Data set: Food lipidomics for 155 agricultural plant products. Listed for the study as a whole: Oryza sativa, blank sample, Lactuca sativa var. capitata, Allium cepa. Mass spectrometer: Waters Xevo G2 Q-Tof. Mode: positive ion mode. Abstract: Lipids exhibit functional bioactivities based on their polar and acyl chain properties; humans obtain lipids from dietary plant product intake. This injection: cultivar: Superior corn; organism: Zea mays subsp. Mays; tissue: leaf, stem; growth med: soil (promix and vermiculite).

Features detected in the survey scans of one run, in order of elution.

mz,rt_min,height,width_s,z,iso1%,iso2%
783.7150,11.06,5.0e2,2,-,-,-
309.2241,11.06,4.8e2,3,-,-,-
688.4894,11.06,9.0e2,3,-,-,-
207.1603,11.06,6.8e2,2,-,-,-
428.3813,11.06,6.4e2,2,-,-,-
205.0852,11.06,6.2e2,3,-,-,-
517.2890,11.07,1.1e3,3,-,-,-
536.4326,11.07,5.1e2,6,-,-,-
963.9165,11.08,1.1e3,3,-,-,-
850.7695,11.08,8.7e2,5,-,-,-
444.4010,11.08,8.4e2,7,-,-,-
371.3011,11.08,8.1e2,3,-,-,-
824.8298,11.08,6.8e2,2,-,-,-
195.1263,11.08,6.6e2,5,-,-,-
171.1538,11.08,8.4e2,3,-,-,-
449.3472,11.09,7.7e2,2,-,-,-
825.7854,11.09,7.1e2,5,-,-,-
279.1598,11.10,1.6e3,2,-,-,-
962.9060,11.10,1.2e3,5,-,-,-
808.7428,11.10,7.9e2,3,-,-,-
880.8069,11.10,6.0e2,4,-,-,-
838.7724,11.10,7.9e2,3,-,-,-
267.1428,11.10,6.7e2,7,-,-,-
862.7829,11.10,6.6e2,5,-,-,-
179.0660,11.10,5.5e2,3,-,-,-
792.6827,11.10,5.2e2,2,-,-,-
107.0693,11.10,4.8e2,2,-,-,-
796.7298,11.11,1.3e3,8,1,49,-
716.5127,11.11,7.6e2,5,-,-,-
837.7682,11.11,6.1e2,4,-,-,-
1128.0533,11.11,1.0e3,2,-,-,-
820.7366,11.11,8.1e2,2,-,-,-
690.5207,11.11,7.2e2,2,-,-,-
811.7544,11.11,5.8e2,2,-,-,-
974.8932,11.11,5.2e2,3,-,-,-
714.5009,11.12,1.3e3,17,-,-,-
251.1832,11.12,1.2e3,3,-,-,-
1127.0285,11.12,7.9e2,1,-,-,-
950.8924,11.12,5.3e2,5,-,-,-
835.7461,11.12,4.7e2,2,-,-,-
149.9309,11.12,2.1e3,2,-,-,-
794.7183,11.12,1.2e3,7,-,-,-
226.1837,11.12,6.4e2,5,-,-,-
518.2953,11.12,5.9e2,5,-,-,-
444.4136,11.12,5.2e2,3,-,-,-
393.2864,11.12,4.9e2,2,-,-,-
864.7897,11.12,1.0e3,2,-,-,-
978.8437,11.12,8.7e2,2,-,-,-
449.3353,11.12,7.8e2,4,-,-,-
179.0734,11.12,6.7e2,2,-,-,-
878.8001,11.12,4.8e2,3,-,-,-
520.3148,11.13,1.0e3,2,-,-,-
371.3214,11.13,5.8e2,4,-,-,-
195.1219,11.13,5.8e2,5,-,-,-
193.1423,11.13,1.0e3,4,-,-,-
235.1813,11.13,6.9e2,6,-,-,-
846.7498,11.13,6.5e2,3,-,-,-
311.1620,11.13,6.1e2,4,-,-,-
405.2750,11.13,5.4e2,1,-,-,-
810.7473,11.14,1.1e3,6,-,-,-
171.1489,11.14,7.9e2,2,-,-,-
444.3997,11.14,7.4e2,5,-,-,-
876.8033,11.14,6.1e2,2,-,-,-
416.3738,11.14,5.5e2,1,-,-,-
795.7194,11.14,5.2e2,7,-,-,-
926.8638,11.14,5.0e2,3,-,-,-
420.3175,11.14,2.0e3,4,-,-,-
962.9123,11.14,1.7e3,4,-,-,-
1127.0635,11.14,1.6e3,5,-,-,-
839.7954,11.14,6.5e2,1,-,-,-
477.3753,11.14,5.2e2,7,-,-,-
519.2936,11.15,1.5e3,4,-,-,-
978.8811,11.15,1.3e3,4,-,-,-
151.0963,11.15,9.6e2,8,-,-,-
877.7881,11.15,7.2e2,2,-,-,-
740.6683,11.15,5.6e2,1,-,-,-
114.0879,11.15,5.5e2,2,-,-,-
182.1890,11.15,5.1e2,2,-,-,-
102.0937,11.15,4.8e2,4,-,-,-
795.7075,11.15,7.8e2,1,-,-,-
267.1488,11.15,7.1e2,2,-,-,-
338.3418,11.16,1.2e3,8,-,-,-
850.7822,11.16,9.6e2,6,-,-,-
241.7034,11.16,9.5e2,4,-,-,-
421.3227,11.16,5.6e2,1,-,-,-
156.1108,11.16,5.5e2,2,-,-,-
826.7736,11.16,5.4e2,2,-,-,-
520.2962,11.16,5.0e2,2,-,-,-
251.1853,11.16,1.9e3,6,-,-,-
937.9056,11.16,1.5e3,2,-,-,-
979.8724,11.16,9.9e2,2,1,44,-
809.7380,11.16,8.9e2,3,-,-,-
102.0904,11.16,8.0e2,5,-,-,-
1128.0554,11.17,1.4e3,2,-,-,-
690.5051,11.17,1.2e3,11,-,-,-
193.1404,11.17,6.4e2,2,-,-,-
171.1537,11.17,6.2e2,2,-,-,-
950.8912,11.17,5.1e2,2,-,-,-
963.9092,11.17,1.3e3,6,-,-,-
823.7360,11.17,9.6e2,2,-,-,-
838.7612,11.17,6.6e2,4,-,-,-
688.5104,11.17,5.8e2,2,-,-,-
190.9563,11.18,1.7e3,9,-,-,-
517.2908,11.18,1.1e3,3,-,-,-
824.7534,11.18,1.1e3,4,1,37,-
309.2190,11.18,7.3e2,2,-,-,-
241.2045,11.18,1.7e3,6,-,-,-
199.1692,11.18,7.1e2,3,-,-,-
712.4793,11.18,5.0e2,2,-,-,-
822.7582,11.19,1.3e3,2,-,-,-
795.7366,11.19,1.0e3,2,-,-,-
195.1246,11.19,8.2e2,4,-,-,-
834.7204,11.19,5.9e2,3,-,-,-
127.1135,11.19,5.8e2,2,-,-,-
794.7249,11.19,1.1e3,5,-,-,-
837.7663,11.19,6.3e2,3,-,-,-
797.7452,11.19,5.9e2,2,-,-,-
871.5611,11.19,5.4e2,2,-,-,-
834.7581,11.20,9.9e2,2,1,68,-
783.7273,11.20,6.2e2,1,-,-,-
485.4356,11.20,5.1e2,3,-,-,-
908.8527,11.20,6.0e2,2,-,-,-
327.0775,11.20,5.5e2,3,-,-,-
951.9063,11.20,5.0e2,2,-,-,-
964.9421,11.20,5.0e2,3,-,-,-
279.1604,11.20,1.4e3,6,-,-,-
808.7345,11.20,1.1e3,6,-,-,-
838.7868,11.20,9.0e2,4,-,-,-
876.7816,11.20,7.4e2,2,-,-,-
413.2658,11.20,5.8e2,3,-,-,-
836.7642,11.21,1.0e3,9,-,-,-
848.7653,11.21,8.6e2,8,-,-,-
792.7188,11.21,8.6e2,2,-,-,-
852.7947,11.21,5.6e2,9,-,-,-
441.3029,11.21,4.7e2,2,-,-,-
810.7559,11.21,1.2e3,3,-,-,-
825.7682,11.21,7.4e2,4,-,-,-
962.9018,11.22,2.2e3,2,-,-,-
171.1498,11.22,1.2e3,3,-,-,-
167.0304,11.22,7.7e2,2,-,-,-
235.1823,11.22,6.8e2,3,-,-,-
384.3452,11.22,4.9e2,2,-,-,-
950.9059,11.22,7.4e2,4,-,-,-
822.7492,11.23,1.7e3,3,-,-,-
951.9259,11.23,8.7e2,2,-,-,-
715.5163,11.23,6.3e2,1,-,-,-
834.7427,11.23,5.8e2,4,-,-,-
312.3642,11.23,4.9e2,4,-,-,-
839.7831,11.23,4.7e2,2,-,-,-
768.7090,11.23,1.1e3,5,-,-,-
1003.9113,11.23,5.0e2,2,-,-,-
988.9024,11.24,1.1e3,3,-,-,-
293.1790,11.24,6.3e2,4,-,-,-
823.7533,11.24,1.2e3,4,-,-,-
139.0415,11.24,9.4e2,2,-,-,-
688.4947,11.24,8.6e2,2,-,-,-
237.1713,11.24,8.3e2,2,-,-,-
865.7967,11.24,4.8e2,4,-,-,-
171.1328,11.24,7.3e2,1,-,-,-
825.7783,11.24,5.8e2,2,-,-,-
413.2578,11.24,4.9e2,4,-,-,-
838.7773,11.25,7.9e2,6,-,-,-
936.8743,11.25,7.0e2,3,-,-,-
309.2303,11.25,6.1e2,2,-,-,-
520.2963,11.25,5.0e2,3,-,-,-
810.7390,11.25,7.8e2,1,-,-,-
420.3157,11.26,1.6e3,6,-,-,-
171.1518,11.26,8.0e2,4,-,-,-
422.3302,11.26,5.5e2,2,-,-,-
863.8084,11.26,5.3e2,3,-,-,-
477.3777,11.26,4.8e2,2,-,-,-
156.1149,11.26,4.6e2,4,-,-,-
822.7392,11.26,1.1e3,2,-,-,-
808.7421,11.26,9.2e2,4,-,-,-
518.2807,11.26,8.4e2,3,-,-,-
820.7350,11.26,7.7e2,6,-,-,-
449.3371,11.26,7.5e2,1,-,-,-
794.7453,11.26,6.6e2,2,-,-,-
964.9022,11.26,5.2e2,4,-,-,-
199.1709,11.27,6.9e2,5,-,-,-
102.0928,11.27,6.0e2,4,-,-,-
795.7263,11.27,5.5e2,3,-,-,-
444.4064,11.27,9.0e2,9,-,-,-
421.3279,11.27,6.9e2,1,-,-,-
781.7246,11.27,5.9e2,1,-,-,-
119.0935,11.27,5.2e2,4,-,-,-
719.4555,11.27,5.0e2,7,-,-,-
399.3456,11.28,2.0e3,8,-,-,-
714.5062,11.28,1.2e3,6,1,43,-
825.7565,11.28,1.0e3,2,-,-,-
810.7673,11.28,7.1e2,4,-,-,-
444.4001,11.28,6.2e2,3,-,-,-
139.0524,11.28,5.8e2,2,-,-,-
719.4655,11.28,8.2e2,2,-,-,-
768.6770,11.28,5.9e2,2,-,-,-
149.0211,11.28,1.9e3,1,-,-,-
989.9302,11.28,7.8e2,3,-,-,-
864.7915,11.28,6.8e2,3,-,-,-
712.4850,11.28,6.8e2,4,-,-,-
518.3001,11.28,5.7e2,3,-,-,-
